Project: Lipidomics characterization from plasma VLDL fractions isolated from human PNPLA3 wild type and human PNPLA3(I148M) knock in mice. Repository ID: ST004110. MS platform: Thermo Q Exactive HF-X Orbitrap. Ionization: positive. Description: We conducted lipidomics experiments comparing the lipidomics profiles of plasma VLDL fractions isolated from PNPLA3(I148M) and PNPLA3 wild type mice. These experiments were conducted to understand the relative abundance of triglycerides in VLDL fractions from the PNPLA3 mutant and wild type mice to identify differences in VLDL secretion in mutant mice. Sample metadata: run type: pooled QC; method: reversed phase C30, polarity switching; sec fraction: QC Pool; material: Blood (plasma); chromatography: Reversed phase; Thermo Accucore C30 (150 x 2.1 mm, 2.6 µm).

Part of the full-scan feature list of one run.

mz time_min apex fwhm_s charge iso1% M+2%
512.415 2.69 8.7e5 26 - - -
424.362 2.72 5.5e5 24 - - -
551.380 2.73 5.4e5 12 - - -
465.361 2.76 3.3e5 12 1 19 -
316.320 2.76 2.0e5 20 1 28 -
469.313 2.78 3.0e5 12 - - -
402.357 2.80 2.3e5 11 - - -
297.240 2.81 2.9e5 28 - - -
684.444 2.90 4.0e5 14 1 40 13
637.305 3.02 2.8e5 11 1 35 -
654.331 3.04 5.2e5 13 1 37 8
482.360 3.13 3.2e5 14 1 28 -
510.355 3.25 7.0e5 16 1 27 -
360.362 3.29 3.8e5 15 - - -
508.376 3.35 2.2e5 15 - - -
258.279 3.46 4.0e5 15 - - -
322.077 3.52 4.2e5 16 1 27 -
342.108 3.53 4.9e5 13 - - -
447.116 3.53 4.5e5 15 - - -
345.066 3.53 3.7e5 12 - - -
564.126 3.53 2.9e5 18 - - -
248.058 3.53 2.8e5 13 - - -
539.147 3.54 8.9e5 15 1 45 -
224.062 3.54 7.0e5 13 1 13 -
375.094 3.54 4.8e5 11 1 18 -
429.088 3.54 3.3e5 15 - - -
343.105 3.54 2.4e5 13 - - -
598.221 3.54 2.3e5 14 - - -
503.106 3.54 5.5e5 13 - - -
281.053 3.54 4.1e5 12 - - -
214.292 3.54 2.7e5 6 - - -
299.078 3.54 2.6e5 13 - - -
375.077 3.54 2.6e5 13 - - -
214.295 3.55 2.5e5 3 - - -
555.125 3.55 2.4e5 14 1 48 -
283.121 3.56 7.7e5 16 - - -
596.222 3.56 5.9e5 16 - - -
225.043 3.57 9.9e5 15 - - -
299.061 3.57 5.9e5 14 - - -
572.186 3.57 4.5e5 15 1 35 -
298.081 3.57 3.0e5 15 - - -
522.136 3.57 2.7e5 14 1 40 -
269.069 3.57 2.5e5 11 - - -
287.079 3.57 2.1e5 19 - - -
266.069 3.57 1.9e5 13 - - -
264.090 3.58 9.9e5 15 - - -
285.100 3.58 3.4e5 12 - - -
489.146 3.58 2.1e5 13 1 51 -
225.060 3.58 5.5e5 16 - - -
418.124 3.58 3.0e5 15 - - -
233.914 3.58 3.0e5 6 - - -
235.913 3.58 2.8e5 3 - - -
586.203 3.59 4.7e5 16 - - -
267.089 3.59 4.5e5 13 - - -
597.223 3.59 3.3e5 13 - - -
550.395 3.59 1.9e5 7 - - -
610.238 3.60 2.1e5 14 - - -
563.126 3.61 1.0e6 19 - - -
610.202 3.62 1.9e5 5 - - -
579.100 3.62 2.9e5 20 - - -
716.551 3.75 5.3e5 81 - - -
650.439 3.92 3.5e5 39 1 35 -
546.352 4.03 3.6e5 16 - - -
550.386 4.12 3.4e5 16 1 33 -
325.271 4.18 3.3e5 20 - - -
482.324 4.18 1.9e5 15 1 32 -
532.242 4.61 2.5e5 15 - - -
408.308 4.63 4.6e5 21 - - -
271.151 4.63 4.2e5 79 1 16 -
614.179 4.63 3.0e5 19 1 52 -
601.142 4.63 2.1e5 15 1 48 46
413.266 4.64 4.3e5 63 1 27 -
430.363 4.64 3.7e5 20 - - -
425.214 4.64 2.0e5 27 - - -
431.383 4.69 4.4e5 17 - - -
285.130 4.71 2.3e5 77 1 17 -
226.180 4.71 2.9e5 24 - - -
250.177 4.74 1.9e5 46 - - -
642.515 4.75 2.1e5 18 1 38 -
598.488 4.81 2.5e5 18 - - -
561.150 4.87 1.9e5 13 - - -
388.393 4.89 1.9e5 19 - - -
554.461 4.93 3.3e5 18 1 43 -
538.386 4.99 3.3e5 17 - - -
214.295 5.00 2.2e5 8 - - -
419.085 5.00 1.9e5 14 - - -
672.242 5.01 2.5e5 12 1 59 -
623.632 5.02 3.4e5 3 - - -
632.806 5.02 3.3e5 3 1 56 -
624.623 5.02 1.9e5 10 - - -
628.242 5.03 7.2e5 12 - - -
283.121 5.03 5.3e5 16 - - -
510.436 5.03 3.6e5 19 - - -
285.009 5.03 2.1e5 11 - - -
628.273 5.04 2.3e5 16 - - -
264.090 5.04 6.2e5 17 - - -
214.299 5.04 2.5e5 3 - - -
611.167 5.05 9.7e5 18 - - -
593.157 5.05 9.4e5 17 - - -
225.043 5.05 8.3e5 16 - - -
